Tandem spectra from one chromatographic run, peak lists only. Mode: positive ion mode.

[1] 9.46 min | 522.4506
219.0223;51%
227.2031;52%
230.9926;50%
253.8837;52%
270.0459;55%
270.3127;56%
317.9056;67%
320.8604;51%
384.6910;51%
393.3661;51%
427.3126;62%
492.5365;51%
503.3192;51%
520.3270;100%

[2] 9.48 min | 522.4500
110.0647;65%
133.1009;72%
173.1584;59%
192.1499;62%
203.9115;72%
243.1759;77%
263.9583;61%
271.3230;64%
320.8578;100%
385.2378;59%
423.8557;66%
478.9611;61%
519.2995;60%
519.3441;61%

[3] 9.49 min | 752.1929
141.1403;8%
171.0982;10%
285.2462;8%
653.3807;17%
654.3273;8%
662.9234;10%
695.3535;11%
709.3772;100%
710.3814;27%
711.3817;47%
712.3887;20%
713.4553;8%
719.8104;8%
750.4851;10%

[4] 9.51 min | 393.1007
129.0926;37%
149.0216;100%
149.0410;37%
195.1297;39%
239.1118;44%
276.9212;50%
311.1183;33%
331.1866;40%
332.1711;35%
356.0767;36%
391.2217;34%

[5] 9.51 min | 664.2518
133.0893;44%
144.0778;39%
158.9710;47%
226.9571;50%
231.1439;43%
252.8658;39%
270.9690;52%
283.2639;50%
416.8901;39%
519.2675;47%
637.7151;46%
653.4568;41%
661.9623;100%
662.4525;74%

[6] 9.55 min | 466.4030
123.1122;48%
180.1811;64%
185.1565;51%
226.9478;54%
265.9617;87%
270.3170;48%
280.1261;52%
373.2112;49%
421.8087;57%
463.2916;100%
463.7791;48%
464.2838;61%
464.3159;62%
464.7803;51%

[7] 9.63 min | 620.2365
134.0878;56%
183.9627;52%
200.9498;55%
210.1196;57%
226.9572;100%
291.2338;51%
320.6869;60%
430.9039;51%
578.4240;69%
609.9304;51%
617.3354;52%
617.9336;65%
618.2159;54%
618.4341;98%

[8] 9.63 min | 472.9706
116.0549;18%
128.1470;7%
172.1168;18%
193.0255;7%
207.1501;7%
231.1290;7%
265.9669;10%
286.0301;7%
336.9219;8%
359.2274;7%
391.0253;7%
470.3027;13%
471.1049;100%
471.3339;7%

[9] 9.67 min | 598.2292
158.9650;21%
161.0959;15%
257.0775;15%
310.1432;14%
342.1790;15%
424.8969;15%
461.2522;17%
566.8931;29%
587.4109;20%
587.9136;20%
595.3801;100%
595.9115;43%
596.3824;66%
596.4260;19%

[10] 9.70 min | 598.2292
158.9735;20%
178.0558;25%
188.1062;43%
213.1129;27%
232.1343;23%
270.9001;24%
362.9297;19%
452.2646;19%
563.8501;24%
577.4567;23%
587.9104;22%
595.3796;100%
595.9236;98%
596.3779;54%

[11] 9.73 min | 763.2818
97.0327;58%
133.0848;61%
226.9486;100%
251.2269;61%
284.2285;69%
362.9181;63%
381.0654;69%
461.2009;65%
467.2606;94%
468.2629;63%
480.7833;76%
602.4425;62%
753.3749;73%
760.9302;61%

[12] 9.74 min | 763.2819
133.0846;81%
163.1178;93%
223.2019;80%
226.9503;96%
265.9664;91%
306.9093;70%
313.2807;89%
364.2383;73%
375.2635;80%
489.8540;74%
496.3240;91%
712.3638;71%
757.9677;71%
759.4396;100%

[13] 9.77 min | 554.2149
254.1403;30%
283.3364;23%
307.8619;25%
309.0993;22%
325.2967;25%
359.1399;22%
412.4398;23%
481.3284;23%
542.8811;23%
543.8786;25%
544.3707;25%
551.3505;100%
551.9037;41%
552.3611;97%

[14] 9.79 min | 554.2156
166.0953;37%
188.1021;45%
270.1310;25%
306.0178;26%
347.1280;27%
377.2094;26%
417.7400;48%
543.3730;43%
543.8649;28%
551.3547;100%
551.4712;25%
551.6271;31%
552.3627;66%
552.3939;76%

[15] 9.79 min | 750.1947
226.9509;9%
263.1279;7%
323.0647;8%
343.1496;9%
413.0306;7%
693.3413;9%
709.3762;100%
710.3802;61%
711.3769;53%
712.3824;19%
713.3630;8%
747.4773;7%
747.5641;10%
748.5627;16%

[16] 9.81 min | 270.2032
95.8678;84%
109.1001;88%
125.0789;78%
128.9498;84%
130.9832;80%
133.8666;82%
142.1422;92%
155.1128;88%
158.9660;82%
190.8994;78%
193.1194;86%
219.9954;90%
230.9050;88%
268.0872;100%

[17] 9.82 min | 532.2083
165.0888;55%
226.9491;86%
362.9523;77%
363.1653;75%
363.8059;66%
421.2292;57%
458.2737;61%
463.2035;55%
470.3598;67%
492.5851;55%
521.3741;61%
522.3970;71%
529.8199;60%
529.8893;100%

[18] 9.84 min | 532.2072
158.9610;35%
210.1142;31%
234.2224;29%
276.1602;36%
298.1657;31%
338.0991;29%
395.2366;70%
395.7343;37%
406.2635;43%
522.3701;30%
529.3110;55%
529.4109;45%
529.8807;47%
530.3839;100%

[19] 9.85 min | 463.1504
151.1502;59%
155.1822;55%
171.0696;100%
189.0834;63%
226.9521;69%
290.9043;57%
296.9710;69%
325.0654;52%
393.2124;60%
403.3244;53%
429.4466;65%
429.7972;61%
441.2521;52%
447.4539;61%

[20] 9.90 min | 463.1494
133.0823;75%
158.9633;75%
185.1086;90%
199.2068;72%
219.0957;74%
242.2919;84%
282.6869;72%
329.2434;97%
395.2271;75%
398.0532;67%
425.7462;80%
429.4624;100%
448.2355;82%
460.3293;71%

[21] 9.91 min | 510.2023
167.1125;18%
306.8259;15%
339.1719;17%
373.2101;27%
418.3501;22%
439.1681;15%
441.2643;15%
441.2978;18%
499.3441;25%
499.8572;15%
507.3199;63%
507.8000;24%
508.3199;34%
508.5804;100%

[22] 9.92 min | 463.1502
127.0408;84%
149.1333;77%
191.0203;84%
198.9991;79%
228.2392;77%
232.0434;75%
336.1804;100%
381.2868;75%
389.2166;82%
393.2036;84%
432.2554;74%
460.1329;77%
461.1733;100%
461.2887;79%

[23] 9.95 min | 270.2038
98.1002;87%
111.1531;77%
132.9861;68%
152.1526;87%
165.1886;70%
171.7862;83%
189.9940;76%
197.9366;68%
203.0173;72%
204.0736;100%
251.2018;83%
252.2731;89%
255.1189;68%
268.2079;70%

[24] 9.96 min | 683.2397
213.1218;35%
226.9543;33%
227.2302;38%
301.9338;33%
303.0692;33%
378.8930;33%
385.0660;35%
474.3683;33%
491.4419;34%
519.4673;32%
539.2942;31%
576.2479;36%
651.4085;43%
681.4139;100%

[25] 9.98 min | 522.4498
97.0643;34%
184.8939;56%
270.3161;97%
271.3138;40%
277.1571;43%
419.2595;40%
424.9846;37%
455.3141;43%
485.3030;41%
485.8249;44%
488.8432;36%
489.8250;42%
510.3009;41%
520.5812;100%

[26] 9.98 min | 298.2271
115.9589;87%
116.1197;100%
158.1519;84%
184.8873;67%
227.9572;64%
251.9093;87%
277.1770;87%
283.1733;91%
296.1546;84%

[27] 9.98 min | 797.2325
226.9514;31%
412.3887;9%
427.7293;10%
469.4794;10%
507.3648;9%
533.2783;9%
535.2927;9%
619.5140;11%
729.4661;11%
761.4776;100%
762.4807;80%
763.4866;19%
764.4993;12%
794.5333;10%

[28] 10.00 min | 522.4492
129.9876;51%
141.0129;56%
184.8871;100%
201.9810;59%
267.9019;63%
270.3173;90%
271.3237;54%
320.8603;55%
388.8458;84%
478.7353;52%
485.7806;70%
502.4675;58%
519.8636;52%
520.5771;100%

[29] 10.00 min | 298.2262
109.1002;49%
111.8952;51%
161.1114;45%
179.0587;58%
184.8867;100%
205.0701;46%
232.9846;58%
237.1896;54%
252.8799;69%

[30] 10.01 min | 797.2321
320.8603;12%
341.2871;8%
478.2549;9%
498.3494;9%
521.2203;7%
521.3249;9%
533.2710;10%
534.2755;13%
537.2678;7%
761.4816;100%
762.4885;32%
763.4842;26%
764.3887;8%
795.5353;10%

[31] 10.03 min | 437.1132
129.9897;83%
167.8674;44%
184.8924;43%
214.2536;44%
300.9663;61%
306.9901;48%
336.6917;50%
344.8441;43%
360.2163;46%
390.0262;45%
408.2397;54%
434.1986;56%
434.3949;43%
435.3988;100%

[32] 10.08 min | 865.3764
158.9650;86%
175.0335;86%
190.1222;92%
217.0771;96%
226.9518;100%
273.2181;88%
323.9094;88%
394.7929;100%
446.8891;86%
455.3391;88%
727.4724;94%
729.4760;90%
761.4774;98%
797.4550;88%

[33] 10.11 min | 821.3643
133.0849;67%
159.9664;51%
226.9517;100%
265.9606;59%
282.8817;52%
346.7947;57%
354.0558;52%
358.1043;61%
374.1857;54%
535.2949;52%
751.6105;62%
773.4391;59%
816.5032;56%
819.6019;53%

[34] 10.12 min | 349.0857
130.0885;70%
289.1351;91%
290.2089;100%
314.1344;98%
347.0961;91%
347.1857;86%
347.2515;84%

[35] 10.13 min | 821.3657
129.9875;38%
135.0020;78%
165.0148;39%
208.9471;44%
226.9475;100%
265.9626;46%
283.0992;40%
306.8890;43%
417.0896;39%
447.9077;76%
469.9358;39%
489.1461;42%
491.4818;40%
818.5379;66%

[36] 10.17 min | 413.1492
189.0235;49%
196.9721;45%
205.1557;36%
301.1429;56%
302.1487;53%
303.1389;42%
308.2156;39%
328.8972;43%
329.1716;36%
401.0620;42%
410.4741;100%
411.2932;41%
411.3383;40%
411.4808;81%

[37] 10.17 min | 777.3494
110.0148;56%
112.0827;49%
177.0935;45%
221.9840;42%
226.9503;67%
306.8928;52%
391.2776;46%
391.3052;47%
393.2902;57%
413.2739;100%
417.8383;43%
508.5757;47%
711.1608;54%
775.5186;46%

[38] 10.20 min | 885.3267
226.9529;29%
413.2287;7%
413.2654;42%
414.2728;11%
415.2790;8%
460.9194;6%
494.5656;67%
495.2966;100%
495.5703;20%
496.3014;32%
496.5680;17%
497.2993;9%
525.0575;6%
536.3453;6%

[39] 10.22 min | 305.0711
78.8929;47%
123.0969;41%
236.9868;32%
262.0667;34%
303.1031;100%
303.1541;40%

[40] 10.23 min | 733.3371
158.9650;44%
224.1712;28%
226.9553;100%
236.2062;24%
311.1569;26%
332.9150;21%
420.3063;26%
430.9127;59%
480.5606;21%
495.2963;28%
729.4667;33%
729.5855;31%
730.5341;23%
731.5178;22%

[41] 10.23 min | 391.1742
110.0667;16%
149.0243;100%
150.0266;19%
167.0317;41%
168.1045;13%
220.9350;14%
238.9055;13%
241.0823;13%
259.0981;19%
267.1461;13%
369.2237;13%
373.2270;16%
389.2189;16%
389.2896;17%

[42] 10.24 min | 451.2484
197.2234;31%
262.8989;30%
290.8875;29%
309.8037;28%
360.8399;35%
381.2859;36%
405.2650;29%
410.2488;30%
413.2610;100%
419.2589;41%
419.7563;29%
448.5356;29%
449.2843;50%
449.3537;38%

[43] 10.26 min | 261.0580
134.9674;47%
139.9891;48%
180.9439;44%
187.0558;43%
219.1347;51%
243.8938;45%
257.0990;50%
258.2821;35%
258.9161;47%
259.0835;100%
259.1090;72%
259.1500;53%
259.2790;47%

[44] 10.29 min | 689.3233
158.9601;37%
204.9135;31%
226.9492;100%
241.1849;29%
310.9647;31%
336.9443;33%
469.9328;38%
561.3260;34%
571.2576;33%
575.3654;37%
656.6062;44%
676.5322;31%
685.4233;55%
687.4410;67%

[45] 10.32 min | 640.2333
143.0836;64%
158.9668;81%
173.0800;79%
178.0561;64%
209.0392;66%
226.9514;100%
284.8601;96%
294.9375;65%
317.9344;62%
335.8635;65%
369.0790;64%
378.9050;64%
401.9470;66%
570.3134;71%

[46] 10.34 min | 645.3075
152.0373;81%
176.0592;79%
226.9500;75%
231.9284;90%
375.1871;77%
401.9468;77%
442.8743;98%
476.0084;90%
482.2861;79%
498.8955;90%
508.8265;85%
577.5291;90%
642.4691;100%
642.5497;89%

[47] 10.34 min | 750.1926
224.0226;7%
224.8992;7%
226.9473;16%
242.9247;7%
604.8929;8%
653.4167;7%
709.3763;100%
710.3835;29%
711.3855;66%
711.9564;8%
712.3784;19%
713.3774;8%
746.8442;8%
747.5563;9%

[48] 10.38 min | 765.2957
158.9698;64%
226.9513;64%
228.9587;68%
252.8829;77%
307.1821;66%
353.0642;67%
362.9323;90%
430.9102;95%
524.8934;64%
701.3914;66%
761.5805;100%
761.8704;79%
762.5839;96%
763.3958;96%

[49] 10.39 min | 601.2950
226.9543;100%
242.9218;53%
245.1073;52%
265.9534;51%
267.0815;62%
293.0096;51%
362.2402;51%
401.9471;59%
435.2031;59%
514.2283;82%
566.8798;55%
570.8576;66%
598.8952;72%
599.4109;58%

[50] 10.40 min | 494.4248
220.2378;21%
226.9510;100%
294.9444;20%
335.1454;19%
364.8016;20%
427.2822;20%
453.7868;18%
455.3689;19%
463.2645;22%
482.7629;22%
491.4414;28%
492.2956;36%
492.4433;31%
492.5466;68%

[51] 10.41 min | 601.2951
158.9719;44%
226.9505;100%
326.8681;51%
352.7950;46%
390.7855;45%
401.9431;48%
430.9148;57%
487.8488;57%
536.8341;58%
591.5073;46%
598.4089;74%
599.3348;64%
599.4395;48%
601.3028;87%

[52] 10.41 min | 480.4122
227.2574;49%
228.2275;51%
256.2670;100%
256.3222;64%
332.1789;61%
338.2386;52%
347.1729;56%
390.1995;53%
411.2332;53%
435.3692;49%
441.2957;53%
447.4701;53%
476.2867;62%
477.2979;53%

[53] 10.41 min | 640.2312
127.0365;82%
172.1178;70%
200.0944;72%
226.9578;70%
261.1368;70%
331.1749;69%
491.4424;84%
495.0714;74%
502.0214;74%
505.4519;79%
568.8290;88%
570.3193;74%
579.3054;100%
595.4637;74%

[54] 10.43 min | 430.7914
132.9933;6%
158.9631;26%
184.8874;8%
224.9458;7%
226.9515;100%
227.9553;20%
252.8738;6%
295.0781;6%
311.2984;7%
313.3066;7%
364.1448;7%
385.2818;7%
415.2534;10%
428.2359;12%

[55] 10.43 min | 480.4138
129.9900;87%
153.0922;89%
172.0867;83%
210.9922;82%
226.2478;83%
228.2700;82%
256.2623;98%
273.1989;100%
283.1768;83%
345.1738;100%
405.1301;85%
441.2961;83%
478.2570;83%
478.7751;91%

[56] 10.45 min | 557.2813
158.9656;43%
161.1193;34%
256.2687;47%
286.1993;40%
308.3421;36%
376.8942;37%
474.3050;38%
479.7167;34%
489.1257;40%
536.5542;63%
551.8707;35%
553.9117;41%
554.3699;63%
555.3924;100%

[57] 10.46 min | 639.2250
226.9557;80%
264.2762;66%
283.2642;100%
294.9383;56%
297.2054;48%
353.0539;60%
362.9249;89%
441.2161;61%
500.9130;59%
591.4120;60%
602.5476;54%
603.4175;54%
637.2822;51%
637.3771;59%

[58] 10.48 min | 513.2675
226.9518;100%
238.0713;82%
243.9401;71%
264.9268;42%
296.1974;39%
314.0507;45%
327.2108;40%
470.5112;44%
492.9271;39%
493.3160;41%
510.3600;41%
510.5896;55%
510.8541;45%
511.3549;64%

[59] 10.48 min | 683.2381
171.0311;49%
173.1485;47%
226.9525;100%
265.9630;67%
271.0880;55%
297.2704;45%
352.8295;47%
367.9529;47%
390.0392;45%
401.8682;47%
424.9191;46%
466.8231;50%
480.3140;46%
575.7721;57%

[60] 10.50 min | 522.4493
169.1235;37%
184.8935;37%
200.9532;42%
202.0437;39%
252.8804;54%
270.3124;100%
271.3174;64%
320.8626;46%
485.8037;46%
494.5856;43%
519.1834;39%
519.5689;37%
520.5832;64%
520.7854;40%

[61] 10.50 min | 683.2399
173.0700;51%
226.9512;75%
283.2642;100%
320.8590;55%
340.9056;47%
410.7783;54%
436.2303;52%
447.3028;48%
480.7721;47%
519.4918;67%
544.4106;47%
544.4617;62%
584.5255;61%
680.4412;72%

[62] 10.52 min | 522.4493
184.8969;35%
204.9850;39%
270.3144;100%
320.8614;86%
388.8539;51%
457.7044;33%
485.7758;34%
486.2904;39%
513.9360;34%
518.3400;36%
519.3021;37%
520.3478;59%
520.5851;71%
520.8215;35%

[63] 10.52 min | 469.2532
125.1328;12%
139.1475;13%
157.0826;16%
158.9640;15%
265.9651;34%
327.1675;12%
335.8314;14%
337.2297;13%
402.1434;13%
427.2791;70%
466.5341;100%
466.8187;13%
467.3025;15%
467.5368;85%

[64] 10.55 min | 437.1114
155.0657;85%
158.9636;74%
184.8943;87%
185.8896;100%
252.8801;83%
274.8818;74%
287.1486;79%
320.8695;98%
361.2066;91%
375.2063;74%
400.2766;77%
434.2069;74%
434.3266;66%

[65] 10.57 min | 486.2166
111.0482;5%
128.9547;6%
161.0353;6%
208.0570;100%
209.0611;10%
297.3379;6%
316.1019;7%
352.8056;6%
378.2697;6%
443.3069;6%
483.2473;10%
483.4357;6%
484.3288;6%
484.3945;6%

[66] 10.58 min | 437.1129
184.2028;60%
184.8855;76%
233.1148;64%
253.8752;91%
287.0607;79%
320.8664;74%
421.2821;64%
423.3230;60%
434.2939;69%
435.2221;78%
435.2908;60%
435.3494;100%

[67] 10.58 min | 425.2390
179.0291;76%
219.0900;100%
303.1348;67%
337.1335;72%
385.2239;76%
387.2010;80%
407.4113;74%
422.4512;85%
423.2252;82%
423.3055;74%

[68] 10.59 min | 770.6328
158.9667;46%
226.9508;100%
227.9516;22%
265.9569;17%
362.9268;21%
430.9213;48%
498.8969;36%
500.9309;19%
566.8803;19%
634.8672;24%
663.3126;17%
685.4011;16%
708.5081;17%
768.5188;21%

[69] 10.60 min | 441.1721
175.0122;61%
227.0591;57%
259.0758;52%
275.1050;90%
301.1664;51%
305.1723;47%
308.8932;63%
309.1101;45%
339.1904;49%
409.2332;45%
438.2315;100%
438.5093;45%
439.2626;85%
439.2760;48%

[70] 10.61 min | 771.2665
177.1143;13%
226.9493;100%
252.0319;13%
362.8574;15%
362.9289;42%
364.9265;14%
430.9070;22%
498.8941;34%
563.8550;13%
566.8878;19%
567.8882;20%
702.8555;16%
769.4127;18%
769.5048;13%

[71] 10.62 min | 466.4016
129.0700;46%
129.9919;39%
158.9626;32%
171.0565;30%
184.8896;30%
187.0581;31%
226.9515;30%
307.6667;29%
373.7157;40%
404.4202;30%
451.4678;34%
463.3008;100%
464.1653;31%
464.3129;62%

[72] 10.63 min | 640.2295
135.0019;60%
227.9537;53%
235.1461;59%
268.9579;67%
283.2586;100%
355.4198;57%
364.9380;63%
367.1579;77%
558.2500;52%
568.8757;68%
569.3170;56%
573.4227;52%
637.2228;55%
638.4965;78%

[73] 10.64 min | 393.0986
149.0204;43%
158.9686;63%
184.8926;73%
189.0891;65%
207.1073;72%
215.8328;65%
226.9554;100%
228.9528;85%
256.9600;78%
325.2044;58%
328.1721;62%
391.2383;77%
391.2855;70%
391.4509;62%

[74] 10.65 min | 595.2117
173.0769;76%
199.0971;42%
226.9512;44%
252.8753;66%
253.0825;53%
263.1154;50%
288.9257;40%
325.0717;44%
388.8471;74%
497.2749;42%
525.2880;100%
556.5830;43%
593.3986;51%
593.4355;72%

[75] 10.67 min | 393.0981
158.9637;22%
189.0836;32%
226.9461;100%
256.9577;24%
280.8703;22%
318.1546;19%
322.8435;24%
335.1746;21%
342.0781;20%
390.1642;22%
390.2468;23%
391.2046;17%
391.2523;18%

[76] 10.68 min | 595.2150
158.9670;38%
173.0842;42%
177.1384;33%
184.8860;100%
226.9477;53%
252.8851;40%
258.0234;33%
294.9445;32%
306.8962;38%
320.8678;60%
456.8408;40%
501.4464;33%
525.2848;44%
592.6489;36%

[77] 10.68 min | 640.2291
133.9796;63%
158.9688;100%
163.9990;69%
221.9750;59%
223.0765;73%
303.1423;65%
311.2980;70%
320.8939;63%
333.9551;61%
540.7933;70%
569.3060;100%
573.5428;94%
616.0361;92%
638.3795;80%

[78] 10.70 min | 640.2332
55.9826;69%
90.9918;91%
162.0501;85%
197.9819;97%
226.9547;100%
306.9001;77%
441.2844;72%
442.8851;72%
545.0370;72%
550.8091;71%
572.5070;82%
596.4022;89%
638.4805;78%
638.6608;86%

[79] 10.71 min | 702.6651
158.9634;53%
216.9249;9%
226.9520;67%
227.9522;10%
265.9576;11%
297.1911;10%
362.9276;37%
430.0898;9%
430.9143;100%
431.9273;22%
441.3062;10%
498.9012;14%
566.8884;17%
699.9802;9%

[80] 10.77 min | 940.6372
90.9727;8%
226.9496;27%
378.9051;7%
430.9185;10%
441.2949;10%
498.8968;15%
522.5973;100%
523.5942;48%
524.2831;7%
524.6055;14%
634.8785;8%
770.8427;9%
823.7819;9%
825.2849;8%

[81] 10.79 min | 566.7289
158.9624;77%
184.8893;21%
226.9514;100%
232.1262;17%
294.9393;26%
335.9664;16%
346.1065;17%
362.9290;71%
363.8831;18%
430.9152;40%
431.9318;17%
441.2577;17%
486.3564;16%
565.2096;17%

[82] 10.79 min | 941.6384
226.9518;25%
265.9655;8%
294.9342;9%
442.2910;7%
466.5410;8%
521.5804;8%
522.5948;100%
523.5966;32%
523.8373;7%
524.6015;14%
566.8959;8%
665.8908;7%
708.5002;7%
939.5764;13%

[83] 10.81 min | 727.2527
85.9493;72%
135.0001;60%
208.1689;62%
243.0683;83%
276.0190;59%
362.9225;99%
441.2956;79%
456.8456;94%
524.8246;95%
632.9323;62%
685.4259;92%
686.4517;100%
725.4283;68%
725.4606;81%

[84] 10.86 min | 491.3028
65.9445;66%
123.1150;65%
183.0977;70%
200.8572;69%
226.9537;72%
344.1727;100%
354.8960;66%
377.1336;66%
421.8844;75%
423.2632;68%
471.8028;70%
474.2831;65%
488.5402;65%
488.8256;66%

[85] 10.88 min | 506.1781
132.9888;16%
228.0256;31%
252.8802;17%
256.2961;25%
300.9636;16%
304.9681;19%
320.8623;16%
428.4708;19%
441.2959;100%
442.2957;15%
503.2817;23%
503.4973;34%
504.2990;20%
504.5037;16%

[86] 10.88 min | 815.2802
158.9654;21%
226.9500;100%
280.0974;19%
309.9550;19%
364.2132;23%
388.8724;19%
430.9087;33%
448.8949;30%
461.7710;21%
585.0928;19%
610.8021;19%
667.0825;21%
813.5052;38%
813.6606;25%

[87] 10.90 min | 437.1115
135.0022;33%
184.8863;31%
191.9021;32%
242.2804;27%
243.1113;35%
243.9437;28%
320.8606;100%
323.9461;35%
367.1245;28%
393.2093;31%
415.2511;31%
434.7401;35%
435.2138;63%
435.2892;48%

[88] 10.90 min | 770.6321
158.9641;20%
226.9520;100%
357.8864;9%
362.9268;14%
379.2310;9%
430.9096;18%
498.9044;33%
566.8841;17%
566.8970;16%
634.8783;41%
636.8857;11%
638.4911;10%
702.8600;38%
766.5287;11%

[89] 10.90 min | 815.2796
174.9363;46%
200.9501;46%
226.9492;100%
270.9828;45%
294.9478;59%
406.9506;43%
430.9170;43%
441.2809;68%
527.8072;50%
560.4997;56%
567.9150;43%
748.6080;43%
811.5677;68%
813.4951;57%

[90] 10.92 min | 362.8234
90.9781;7%
129.9834;8%
158.9647;63%
184.8877;7%
226.9524;100%
227.9487;23%
228.9609;8%
245.1487;8%
315.1417;7%
318.9193;9%
360.1460;8%
361.1429;30%
361.2304;9%
361.2888;9%

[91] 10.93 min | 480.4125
229.2396;7%
242.2871;6%
256.2614;18%
263.9788;7%
284.2937;7%
321.8654;8%
340.3553;7%
436.4718;8%
441.2990;100%
442.3004;32%
443.3133;7%
449.7647;8%
477.3071;9%
478.3155;9%

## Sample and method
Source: Cyanobacteria
Acquired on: maXis
Preparation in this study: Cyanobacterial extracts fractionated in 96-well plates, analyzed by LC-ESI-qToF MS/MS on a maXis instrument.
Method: LC-ESI-qToF MS/MS, maXis
Dataset: Cyanobacteria
Accession: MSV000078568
